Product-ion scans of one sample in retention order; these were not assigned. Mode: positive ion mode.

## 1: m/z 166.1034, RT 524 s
strong (>30%): 124.087
medium (5-30%): 125.083
weak (<5%): 84.045 126.074 148.087

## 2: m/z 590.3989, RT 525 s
strong (>30%): 587.551 590.404
medium (5-30%): 81.032 87.059 115.080 117.091 175.136 186.124 273.186 389.248 409.773 410.756 422.883 494.922 587.411 588.390 588.550
weak (<5%): 212.044 216.141 248.168 260.924 279.086 291.213 306.207 310.309 320.817 328.884 337.990 418.284 429.284 452.920 583.398 584.075 588.885

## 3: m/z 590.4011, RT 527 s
strong (>30%): 587.548 588.554 590.404
medium (5-30%): 81.031 99.080 244.168 273.186 467.308 588.496
weak (<5%): 90.980 101.099 117.093 175.137 184.890 186.125 215.145 226.955 233.177 248.171 264.272 291.221 351.226 464.234 545.356 572.810 587.413

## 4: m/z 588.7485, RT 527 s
strong (>30%): 99.076 115.077 117.089 175.131 186.129 215.145 244.172 248.216 255.160 267.183 284.811 331.236 352.804 360.253 368.954 553.853

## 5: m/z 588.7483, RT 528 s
strong (>30%): 81.032 117.090 139.075 175.131 186.124 215.149 233.176 247.830 273.185 313.204 389.254 447.281 496.333 563.344 583.411 586.471
medium (5-30%): 342.223

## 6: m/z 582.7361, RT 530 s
strong (>30%): 117.091 175.132 186.121
medium (5-30%): 87.043 100.089 115.075 128.955 184.073 184.890 195.967 200.124 215.150 233.182 244.165 252.880 253.239 286.861 298.794 308.165 317.888 331.227 333.133 409.271 437.324 447.278 458.811 467.316 545.373 579.655 580.388 580.902

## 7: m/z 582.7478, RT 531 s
strong (>30%): 77.061 81.030 87.046 117.091 118.092 140.986 175.111 186.125 227.782 228.165 233.172 244.164 252.876 273.189 286.812 415.947 447.292 498.344 537.446 572.830 579.890 580.392
medium (5-30%): 76.074 175.954 240.837 330.985 331.224 537.250 581.038

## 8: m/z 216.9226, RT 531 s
strong (>30%): 80.948 177.132
medium (5-30%): 90.976 124.088 148.936 159.053 159.069 192.984 198.092 200.100

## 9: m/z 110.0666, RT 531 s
strong (>30%): 96.003 97.011
medium (5-30%): 88.005 93.045 94.067 106.016

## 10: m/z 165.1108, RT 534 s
strong (>30%): 124.086 165.110
medium (5-30%): 80.951 107.060 125.087 148.086

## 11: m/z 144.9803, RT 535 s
strong (>30%): 121.966 144.983
medium (5-30%): 131.961
weak (<5%): 85.042 123.966

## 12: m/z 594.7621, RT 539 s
strong (>30%): 264.267 576.569 577.580
medium (5-30%): 158.971 169.031 186.124 195.973 197.985 204.156 211.903 235.966 236.238 237.186 237.246 244.167 252.271 254.251 265.275 273.152 273.191 277.982 291.901 301.013 310.313 320.873 328.116 352.753 364.244 368.935 401.835 409.296 426.836 504.932 577.505 578.574 592.395

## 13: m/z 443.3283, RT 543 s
strong (>30%): 443.333
medium (5-30%): 87.046 94.091 107.968 112.956 123.083 151.038 158.965 184.893 189.079 243.077 255.061 259.004 263.956 274.036 285.061 295.154 310.841 326.992 327.243 360.239 371.213 373.165 399.228 404.966 439.046 441.313
weak (<5%): 226.956 412.027

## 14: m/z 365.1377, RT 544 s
strong (>30%): 226.951 365.138
medium (5-30%): 90.975 158.963 172.999 184.890 191.065 193.070 227.961 252.868 296.105 298.881 305.146 306.157 348.180 363.152 363.190
weak (<5%): 132.066 158.021 175.086 198.991 208.101 253.105 270.877 283.150 297.031 304.156 322.973 362.885

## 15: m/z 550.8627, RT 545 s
strong (>30%): 152.008 186.125 189.988 198.917 207.968 212.175 226.949 247.117 298.347 347.809 493.270 504.933 528.919 532.641
medium (5-30%): 107.966 161.021 193.086 194.106 204.966 233.029 250.859 271.088 297.333 307.146 340.786 356.070 412.276 433.889 435.848 450.090 466.249 483.191 489.299 494.993 507.652 547.375

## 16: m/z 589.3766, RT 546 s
strong (>30%): 587.550
medium (5-30%): 587.487

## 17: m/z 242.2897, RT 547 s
strong (>30%): 107.971 125.051 130.975 148.067 173.021 178.081 187.007 198.920 201.121 223.062 223.168

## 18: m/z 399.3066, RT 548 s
strong (>30%): 399.309
medium (5-30%): 80.949 105.005 164.086 184.889 227.084 271.114 284.819 333.001 353.808 397.147 397.249 397.297
weak (<5%): 90.975 97.066 99.042 191.055 206.090 213.109 213.961 226.115 231.060 259.173 261.137 266.905 322.155 327.092 352.890

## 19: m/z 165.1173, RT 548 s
strong (>30%): 124.087 148.088
medium (5-30%): 84.042 125.076 165.114

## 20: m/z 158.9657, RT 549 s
strong (>30%): 90.976
medium (5-30%): 133.975 135.987
weak (<5%): 130.059

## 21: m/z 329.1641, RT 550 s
strong (>30%): 90.977 124.088 148.959 149.060 174.975 197.083 207.123 255.132 256.135 285.161 327.103 327.251
medium (5-30%): 149.100 158.960 159.970 163.082 165.113 181.083 183.060 188.029 206.072 210.061 213.976 216.179 222.861 244.019 290.135 327.201

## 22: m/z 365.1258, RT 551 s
strong (>30%): 90.977 158.962 184.888 226.950 252.881 363.247
medium (5-30%): 80.946 82.998 97.064 108.990 110.942 126.029 148.001 151.010 163.070 163.111 168.030 177.115 195.052 266.106 268.894 282.123 298.016 299.915 317.021 323.164 325.078 329.147 337.135 363.166

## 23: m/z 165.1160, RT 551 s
strong (>30%): 124.087
medium (5-30%): 125.088 147.091 148.087
weak (<5%): 80.950 108.064 119.974 126.101 149.046

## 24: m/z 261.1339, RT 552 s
strong (>30%): 90.977 137.098 158.970 161.110 202.096 203.119
medium (5-30%): 122.078 160.087 205.130 219.124 233.084

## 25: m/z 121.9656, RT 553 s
strong (>30%): 121.966
medium (5-30%): 75.055 82.066

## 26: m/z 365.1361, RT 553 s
strong (>30%): 365.133
medium (5-30%): 82.945 90.979 103.041 158.964 184.882 185.899 218.925 226.953 227.948 245.998
weak (<5%): 145.023 152.963 171.034 198.025 202.059 226.900 231.058 251.181 301.011 317.163 323.908 331.128 340.988 363.146

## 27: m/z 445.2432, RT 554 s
strong (>30%): 443.336 445.241
medium (5-30%): 83.013 90.979 107.970 111.040 163.982 184.889 195.972 226.959 263.120 263.965 285.938 358.674 371.211 443.239
weak (<5%): 122.985 128.954 160.998 175.950 205.151 219.047 241.010 263.931 313.905 315.103 342.285 360.120 400.916

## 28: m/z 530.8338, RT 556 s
strong (>30%): 90.976 158.963 226.949
medium (5-30%): 80.946 90.953 140.066 147.019 151.008 152.969 162.053 184.892 191.013 195.970 206.068 213.984 228.965 282.819 295.894 314.189 315.971 324.038 325.994 326.976 331.184 338.196 342.782 348.791 351.788 362.932 399.928 436.934 462.792 473.356 526.717 528.370 529.255

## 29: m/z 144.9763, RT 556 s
strong (>30%): 121.966
medium (5-30%): 123.964 131.961
weak (<5%): 122.971

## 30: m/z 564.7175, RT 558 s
strong (>30%): 158.965 226.952 282.279 299.304 310.311 561.326 561.486 562.314 564.717
medium (5-30%): 90.977 97.064 168.033 168.900 179.102 184.890 191.016 193.084 197.044 277.001 282.978 294.952 319.208 319.892 333.269 362.925 363.930 399.139 427.225 430.924 435.251 451.991 473.036 494.270 561.269 561.395 562.503

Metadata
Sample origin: Homo sapiens
Instrument: impact
Study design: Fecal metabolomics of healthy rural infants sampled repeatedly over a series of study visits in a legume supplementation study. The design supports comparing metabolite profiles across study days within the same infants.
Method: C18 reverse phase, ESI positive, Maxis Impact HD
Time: day 12
Material: feces
Extract: ethanol-water (9:1)
Clinical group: healthy
Title: Malawi Legume Study
MassIVE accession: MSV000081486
